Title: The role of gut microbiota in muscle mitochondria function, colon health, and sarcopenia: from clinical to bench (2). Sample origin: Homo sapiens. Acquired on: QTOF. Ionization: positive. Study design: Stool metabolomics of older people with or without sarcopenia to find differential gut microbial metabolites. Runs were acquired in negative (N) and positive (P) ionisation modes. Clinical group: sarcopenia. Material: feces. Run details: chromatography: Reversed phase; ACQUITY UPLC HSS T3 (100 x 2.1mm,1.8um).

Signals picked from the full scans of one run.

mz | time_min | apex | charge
231.170 | 2.01 | 7.7e3 | 1
86.097 | 2.01 | 2.1e3 | -
100.076 | 2.03 | 3.6e4 | 1
281.108 | 2.03 | 3.2e4 | 1
182.079 | 2.03 | 8.4e3 | 1
217.104 | 2.03 | 5.9e3 | 1
170.996 | 2.03 | 3.4e3 | -
160.097 | 2.03 | 3.4e3 | -
195.122 | 2.03 | 2.8e3 | -
196.097 | 2.05 | 2.8e3 | -
220.118 | 2.06 | 9.8e4 | 1
242.100 | 2.06 | 5.9e4 | 1
461.209 | 2.06 | 4.8e3 | 1
258.068 | 2.06 | 4.3e3 | 1
202.107 | 2.06 | 3.2e3 | -
90.056 | 2.06 | 2.3e3 | -
248.175 | 2.08 | 3.9e3 | 1
293.186 | 2.08 | 3.0e3 | 1
204.068 | 2.10 | 3.6e3 | -
297.144 | 2.10 | 2.0e3 | -
295.165 | 2.11 | 6.6e3 | 1
273.191 | 2.13 | 2.2e3 | 1
101.950 | 2.13 | 2.4e3 | -
271.081 | 2.13 | 2.4e3 | -
231.170 | 2.18 | 2.0e4 | 1
170.081 | 2.18 | 3.2e3 | 1
223.107 | 2.18 | 2.4e3 | -
319.128 | 2.18 | 4.7e3 | 1
322.133 | 2.20 | 8.8e3 | 1
293.185 | 2.21 | 1.9e3 | 1
196.144 | 2.22 | 6.6e3 | 1
225.124 | 2.24 | 3.6e3 | 1
229.154 | 2.25 | 5.1e3 | 1
185.129 | 2.26 | 4.0e3 | -
236.103 | 2.26 | 2.6e3 | -
313.133 | 2.26 | 1.9e3 | 1
237.124 | 2.27 | 4.9e4 | 1
145.134 | 2.28 | 2.5e3 | -
187.144 | 2.28 | 1.0e4 | 1
209.126 | 2.28 | 3.7e3 | -
275.110 | 2.30 | 3.7e3 | -
315.145 | 2.31 | 8.1e3 | 1
251.212 | 2.32 | 1.1e4 | 1
216.102 | 2.32 | 2.9e3 | 1
266.124 | 2.34 | 7.2e3 | -
150.078 | 2.34 | 2.8e3 | -
210.129 | 2.35 | 5.9e3 | 1
192.096 | 2.35 | 5.2e3 | -
146.117 | 2.35 | 3.9e3 | -
193.102 | 2.36 | 3.0e3 | -
158.027 | 2.37 | 6.0e3 | 1
300.160 | 2.37 | 2.8e5 | 1
188.071 | 2.37 | 1.0e4 | 1
261.131 | 2.38 | 2.9e4 | 1
239.149 | 2.38 | 1.7e4 | 1
205.097 | 2.38 | 5.9e3 | 1
277.105 | 2.38 | 2.1e3 | -
233.166 | 2.38 | 2.0e3 | 1
256.176 | 2.38 | 1.9e3 | -
234.116 | 2.40 | 2.0e3 | -
231.170 | 2.40 | 1.8e3 | -
185.012 | 2.41 | 2.3e3 | -
200.047 | 2.43 | 1.1e4 | 1
154.042 | 2.43 | 7.0e3 | 1
430.228 | 2.44 | 2.8e3 | 1
271.081 | 2.45 | 8.3e3 | 1
293.063 | 2.46 | 6.7e3 | 1
144.048 | 2.47 | 1.3e5 | 1
113.030 | 2.47 | 4.3e3 | -
272.128 | 2.49 | 6.6e3 | 1
187.180 | 2.50 | 6.2e3 | 1
323.196 | 2.51 | 2.4e3 | -
281.106 | 2.52 | 6.9e3 | 1
262.192 | 2.52 | 6.2e3 | 1
100.076 | 2.52 | 5.5e3 | -
286.144 | 2.54 | 7.2e4 | 1
251.139 | 2.54 | 5.3e3 | 1
264.159 | 2.56 | 7.1e3 | -
265.158 | 2.56 | 1.9e3 | -
228.123 | 2.57 | 7.8e3 | 1
280.129 | 2.58 | 2.3e3 | -
270.217 | 2.60 | 3.4e3 | 1
319.136 | 2.61 | 3.6e3 | 1
245.186 | 2.62 | 3.9e3 | 1
238.118 | 2.63 | 4.0e3 | 1
342.169 | 2.64 | 5.7e3 | 1
305.157 | 2.66 | 3.4e4 | 1
300.202 | 2.66 | 1.9e4 | 1
283.175 | 2.66 | 1.4e4 | 1
421.168 | 2.66 | 9.3e3 | 1
321.131 | 2.66 | 2.8e3 | 1
306.116 | 2.66 | 2.3e3 | 1
138.055 | 2.66 | 2.0e3 | -
319.151 | 2.67 | 7.4e3 | 1
162.055 | 2.67 | 7.3e3 | 1
210.113 | 2.68 | 1.2e4 | 1
248.114 | 2.68 | 9.9e3 | 1
232.094 | 2.68 | 2.2e3 | -
460.276 | 2.69 | 3.3e3 | 1
463.164 | 2.69 | 3.3e3 | 1
86.061 | 2.70 | 3.4e3 | -
196.095 | 2.70 | 2.5e3 | -
222.171 | 2.71 | 1.9e3 | -
309.180 | 2.72 | 2.0e3 | 1
300.159 | 2.72 | 4.3e3 | -
314.175 | 2.72 | 4.1e3 | 1
215.082 | 2.72 | 2.4e3 | -
283.201 | 2.73 | 6.4e3 | 1
444.244 | 2.74 | 6.8e3 | 1
281.106 | 2.74 | 2.8e3 | 1
318.202 | 2.74 | 2.8e3 | 1
260.103 | 2.74 | 2.7e3 | 1
449.198 | 2.74 | 2.4e3 | 1
300.095 | 2.74 | 1.9e3 | -
218.139 | 2.75 | 6.0e3 | 1
328.154 | 2.75 | 3.1e3 | 1
275.089 | 2.75 | 2.2e3 | -
114.092 | 2.76 | 3.7e3 | -
210.113 | 2.77 | 4.4e3 | -
245.186 | 2.77 | 3.6e3 | 1
164.071 | 2.77 | 2.5e3 | -
156.102 | 2.79 | 2.1e3 | -
329.110 | 2.79 | 2.1e3 | 1
249.123 | 2.80 | 1.0e4 | 1
239.139 | 2.80 | 3.6e3 | 1
201.070 | 2.81 | 3.0e3 | -
310.147 | 2.82 | 7.3e3 | 1
276.208 | 2.82 | 9.0e4 | 1
196.097 | 2.82 | 6.4e3 | 1
256.190 | 2.83 | 2.2e3 | 1
214.108 | 2.83 | 2.2e3 | -
218.175 | 2.85 | 5.4e3 | 1
314.175 | 2.85 | 2.3e3 | -
344.228 | 2.88 | 2.2e4 | 1
349.183 | 2.88 | 1.5e4 | 1
327.201 | 2.88 | 4.9e3 | 1
365.157 | 2.88 | 2.0e3 | -
234.133 | 2.92 | 4.6e3 | 1
256.116 | 2.92 | 2.5e3 | -
303.134 | 2.92 | 2.2e3 | -
171.092 | 2.93 | 2.6e3 | 1
169.077 | 2.93 | 2.3e3 | -
144.081 | 2.93 | 2.1e3 | -
366.170 | 2.95 | 1.9e3 | 1
251.096 | 2.96 | 6.7e3 | 1
421.160 | 2.96 | 2.5e3 | 1
296.161 | 2.96 | 7.5e3 | 1
272.234 | 2.96 | 2.0e3 | 1
266.175 | 2.97 | 1.2e4 | 1
169.049 | 2.97 | 5.1e3 | 1
271.238 | 2.98 | 3.2e3 | -
185.129 | 3.01 | 4.0e3 | -
323.112 | 3.01 | 1.8e3 | 1
110.065 | 3.03 | 1.2e4 | 1
593.262 | 3.04 | 2.6e3 | 1
82.071 | 3.04 | 2.2e3 | -
204.102 | 3.05 | 2.0e3 | -
229.097 | 3.06 | 2.3e3 | 1
388.254 | 3.07 | 2.5e4 | 1
393.209 | 3.07 | 1.3e4 | 1
231.113 | 3.07 | 1.1e4 | 1
158.096 | 3.07 | 5.0e3 | 1
371.227 | 3.07 | 2.3e3 | 1
199.028 | 3.07 | 1.9e3 | -
409.183 | 3.07 | 1.9e3 | 1
185.107 | 3.08 | 7.3e3 | 1
350.207 | 3.11 | 5.0e3 | 1
147.092 | 3.11 | 3.3e3 | -
263.175 | 3.11 | 1.1e4 | 1
183.092 | 3.11 | 4.4e3 | -
591.246 | 3.11 | 2.3e3 | 1
244.096 | 3.16 | 3.1e3 | 1
231.113 | 3.17 | 3.1e3 | -
522.211 | 3.17 | 2.3e3 | 1
266.175 | 3.19 | 2.1e3 | 1
342.169 | 3.19 | 2.1e3 | 1
302.175 | 3.21 | 4.7e4 | 1
300.159 | 3.22 | 2.9e3 | 1
432.280 | 3.24 | 2.6e4 | 1
437.235 | 3.24 | 9.8e3 | 1
158.118 | 3.24 | 6.2e3 | 1
453.209 | 3.24 | 1.9e3 | -
283.108 | 3.25 | 1.9e3 | -
409.116 | 3.27 | 2.3e3 | -
227.085 | 3.27 | 2.3e3 | -
258.206 | 3.27 | 2.2e3 | 1
245.095 | 3.28 | 8.7e3 | 1
267.077 | 3.28 | 2.8e3 | -
161.108 | 3.29 | 4.1e3 | 1
235.182 | 3.32 | 8.9e5 | 1
86.097 | 3.32 | 3.9e4 | 1
257.162 | 3.32 | 3.9e3 | 1
170.117 | 3.36 | 4.0e3 | -
188.128 | 3.36 | 4.0e3 | 1
156.102 | 3.36 | 2.5e3 | -
192.065 | 3.37 | 2.0e3 | -
476.306 | 3.38 | 2.4e4 | 1
481.261 | 3.38 | 8.7e3 | 1
321.217 | 3.38 | 1.9e3 | 1
183.093 | 3.43 | 1.8e3 | -
314.175 | 3.45 | 3.5e3 | 1
323.112 | 3.45 | 2.6e3 | 1
232.154 | 3.45 | 4.4e3 | 1
254.136 | 3.45 | 3.6e3 | 1
214.144 | 3.45 | 2.6e3 | -
520.332 | 3.51 | 1.8e4 | 1
525.287 | 3.51 | 5.8e3 | 1
267.120 | 3.52 | 2.8e3 | 1
179.118 | 3.54 | 3.7e3 | 1
450.248 | 3.55 | 2.0e3 | 1
323.159 | 3.56 | 3.4e3 | 1
393.192 | 3.57 | 3.3e3 | 1
269.174 | 3.59 | 4.1e3 | 1
564.358 | 3.62 | 1.2e4 | 1
569.313 | 3.62 | 4.4e3 | 1
622.352 | 3.65 | 2.7e3 | 1
600.370 | 3.65 | 2.6e3 | 1
427.208 | 3.65 | 2.1e3 | 1
325.175 | 3.65 | 1.8e3 | 1
170.118 | 3.67 | 1.1e4 | 1
188.128 | 3.67 | 6.3e3 | 1
156.102 | 3.67 | 5.6e3 | 1
138.092 | 3.67 | 3.4e3 | 1
323.159 | 3.67 | 2.3e3 | 1
345.142 | 3.67 | 2.2e3 | 1
210.110 | 3.67 | 1.9e3 | -
450.154 | 3.69 | 5.1e3 | 1
488.144 | 3.69 | 2.0e3 | 1
211.133 | 3.70 | 4.0e3 | -
225.111 | 3.70 | 2.3e3 | 1
412.143 | 3.70 | 1.8e3 | 1
265.105 | 3.70 | 5.3e3 | 1
186.113 | 3.71 | 1.1e4 | 1
126.091 | 3.71 | 1.9e3 | -
608.384 | 3.73 | 7.6e3 | 1
613.339 | 3.73 | 2.6e3 | 1
174.113 | 3.74 | 5.3e3 | 1
333.131 | 3.77 | 3.1e3 | 1
350.175 | 3.78 | 3.8e3 | 1
226.144 | 3.79 | 3.7e3 | -
339.191 | 3.79 | 2.2e3 | 1
361.173 | 3.79 | 2.1e3 | -
277.191 | 3.79 | 2.1e3 | 1
194.118 | 3.79 | 2.0e3 | -
266.136 | 3.79 | 1.9e3 | -
227.128 | 3.80 | 4.6e3 | 1
249.110 | 3.80 | 4.1e3 | 1
235.060 | 3.80 | 4.0e3 | 1
167.106 | 3.80 | 2.5e3 | -
217.049 | 3.80 | 2.5e3 | -
257.041 | 3.80 | 1.9e3 | -
209.117 | 3.80 | 1.8e3 | -
652.410 | 3.82 | 4.2e3 | 1
146.060 | 3.88 | 5.5e4 | 1
134.060 | 3.88 | 2.8e3 | -
128.050 | 3.89 | 3.8e3 | 1
235.108 | 3.90 | 9.0e3 | 1
257.090 | 3.90 | 8.6e3 | 1
347.077 | 3.90 | 3.4e3 | 1
696.436 | 3.90 | 3.1e3 | 1
339.191 | 3.93 | 6.4e3 | 1
331.115 | 3.95 | 2.2e3 | 1
292.191 | 3.95 | 2.4e3 | 1
307.118 | 3.97 | 3.5e4 | 1
429.224 | 3.98 | 3.0e3 | 1
325.176 | 3.99 | 1.2e4 | -
671.324 | 3.99 | 2.0e3 | 1
740.461 | 3.99 | 1.8e3 | 1
347.157 | 3.99 | 6.9e3 | 1
307.165 | 4.00 | 3.2e3 | 1
146.060 | 4.07 | 1.5e4 | 1
130.065 | 4.08 | 3.2e3 | -
359.158 | 4.09 | 5.4e3 | 1
182.081 | 4.09 | 3.8e3 | -
164.071 | 4.09 | 2.1e3 | -
243.090 | 4.12 | 2.9e3 | -
337.175 | 4.14 | 4.3e3 | 1
609.327 | 4.17 | 3.8e3 | 1
611.343 | 4.18 | 1.5e4 | 1
395.196 | 4.19 | 2.5e3 | 1
140.107 | 4.20 | 1.8e4 | 1
194.118 | 4.23 | 2.0e3 | -
331.080 | 4.28 | 2.4e3 | 1
334.165 | 4.28 | 2.3e3 | -
218.212 | 4.29 | 1.2e4 | 1
230.073 | 4.29 | 2.5e3 | -
261.114 | 4.30 | 4.4e3 | 1
637.322 | 4.31 | 2.1e4 | 1
468.249 | 4.32 | 8.5e3 | 1
185.115 | 4.34 | 5.2e4 | 1
163.133 | 4.34 | 8.6e3 | 1
89.060 | 4.34 | 3.2e3 | -
261.102 | 4.34 | 2.8e3 | -
107.070 | 4.35 | 3.5e3 | -
397.211 | 4.35 | 1.9e3 | 1
353.207 | 4.37 | 6.7e3 | 1
194.118 | 4.37 | 2.3e3 | 1
699.355 | 4.38 | 3.7e3 | -
337.175 | 4.39 | 2.7e3 | -
359.157 | 4.39 | 3.6e3 | 1
243.087 | 4.40 | 1.3e4 | 1
275.131 | 4.40 | 9.2e3 | 1
265.070 | 4.40 | 3.4e3 | -
230.073 | 4.40 | 3.1e3 | 1
375.189 | 4.40 | 2.0e3 | 1
262.238 | 4.41 | 2.0e3 | -
281.005 | 4.42 | 3.3e3 | 1
470.265 | 4.43 | 7.4e4 | 1
361.173 | 4.44 | 2.8e4 | 1
339.191 | 4.44 | 1.1e4 | 1
808.447 | 4.44 | 3.2e3 | 1
699.357 | 4.44 | 5.1e4 | 1
182.082 | 4.44 | 1.9e4 | 1
164.071 | 4.44 | 9.2e3 | 1
677.374 | 4.44 | 4.4e3 | 1
645.348 | 4.44 | 2.8e3 | 1
136.075 | 4.44 | 2.6e3 | -
377.146 | 4.44 | 2.5e3 | 1
713.371 | 4.44 | 1.8e3 | 1
210.112 | 4.44 | 1.8e3 | -
355.186 | 4.47 | 3.6e3 | 1
237.154 | 4.49 | 5.7e4 | 1
178.117 | 4.49 | 1.6e4 | 1
259.135 | 4.49 | 8.3e3 | 1
177.110 | 4.49 | 6.8e3 | -
473.299 | 4.49 | 4.7e3 | 1
315.086 | 4.49 | 4.3e3 | 1
611.344 | 4.50 | 4.6e4 | 1
225.148 | 4.50 | 3.9e3 | 1
265.141 | 4.50 | 2.4e3 | -
699.357 | 4.53 | 2.0e4 | 1
182.082 | 4.53 | 1.3e4 | -
361.173 | 4.53 | 1.3e4 | 1
164.071 | 4.53 | 6.4e3 | -
339.191 | 4.53 | 3.9e3 | -
677.374 | 4.53 | 2.4e3 | 1
136.076 | 4.53 | 2.0e3 | -
418.212 | 4.56 | 4.2e3 | 1
238.159 | 4.57 | 3.6e3 | 1
305.186 | 4.59 | 1.4e4 | 1
345.178 | 4.59 | 4.7e3 | 1
168.102 | 4.59 | 2.2e3 | -
323.196 | 4.60 | 5.8e3 | 1
181.024 | 4.60 | 1.9e3 | -
319.165 | 4.61 | 6.5e3 | 1
341.147 | 4.61 | 2.9e3 | 1
229.141 | 4.62 | 6.2e3 | 1
207.159 | 4.62 | 4.7e3 | 1
593.333 | 4.63 | 8.4e4 | 1
420.228 | 4.63 | 7.8e3 | 1
623.342 | 4.64 | 2.2e3 | 1
369.202 | 4.65 | 2.4e3 | 1
200.128 | 4.66 | 4.0e3 | -
591.316 | 4.68 | 2.6e3 | 1
633.298 | 4.70 | 2.6e3 | 1
595.350 | 4.71 | 1.2e6 | 1
617.330 | 4.74 | 1.3e4 | 1
625.359 | 4.78 | 4.0e4 | 1
937.500 | 4.80 | 1.9e3 | 1
321.181 | 4.81 | 1.7e4 | 1
641.353 | 4.81 | 5.5e3 | 1
343.163 | 4.81 | 4.6e3 | 1
663.334 | 4.81 | 3.2e3 | 1
180.102 | 4.81 | 2.0e3 | -
229.108 | 4.82 | 2.0e3 | 1
407.137 | 4.85 | 6.0e3 | 1
365.207 | 4.86 | 2.3e3 | 1
212.128 | 4.87 | 2.9e3 | 1
389.204 | 4.90 | 3.5e3 | -
611.342 | 4.90 | 2.6e3 | 1
336.253 | 4.93 | 3.3e3 | 1
333.181 | 4.93 | 2.2e3 | 1
625.360 | 4.96 | 1.1e5 | 1
335.196 | 4.96 | 1.2e4 | 1
210.113 | 4.96 | 8.3e3 | -
357.178 | 4.96 | 2.7e3 | 1
291.123 | 4.98 | 4.9e3 | 1
591.317 | 4.98 | 1.8e4 | 1
272.143 | 5.04 | 2.1e3 | 1
185.115 | 5.08 | 2.7e3 | -
353.207 | 5.12 | 3.2e3 | 1
655.368 | 5.12 | 3.0e3 | 1
307.096 | 5.14 | 3.2e4 | 1
243.134 | 5.15 | 5.3e3 | -
375.179 | 5.16 | 3.0e3 | 1
609.362 | 5.19 | 1.9e3 | 1
295.152 | 5.21 | 2.1e3 | 1
238.063 | 5.29 | 9.3e3 | 1
294.089 | 5.29 | 5.2e3 | 1
409.152 | 5.29 | 5.0e3 | 1
321.181 | 5.31 | 3.9e3 | 1
335.196 | 5.32 | 1.1e4 | 1
210.113 | 5.32 | 6.4e3 | 1
389.204 | 5.33 | 4.3e3 | 1
512.227 | 5.33 | 2.0e3 | 1
547.327 | 5.34 | 7.3e3 | 1
246.243 | 5.34 | 5.1e3 | 1
448.305 | 5.37 | 3.8e3 | 1
549.344 | 5.37 | 1.9e5 | 1
571.323 | 5.37 | 2.5e3 | 1
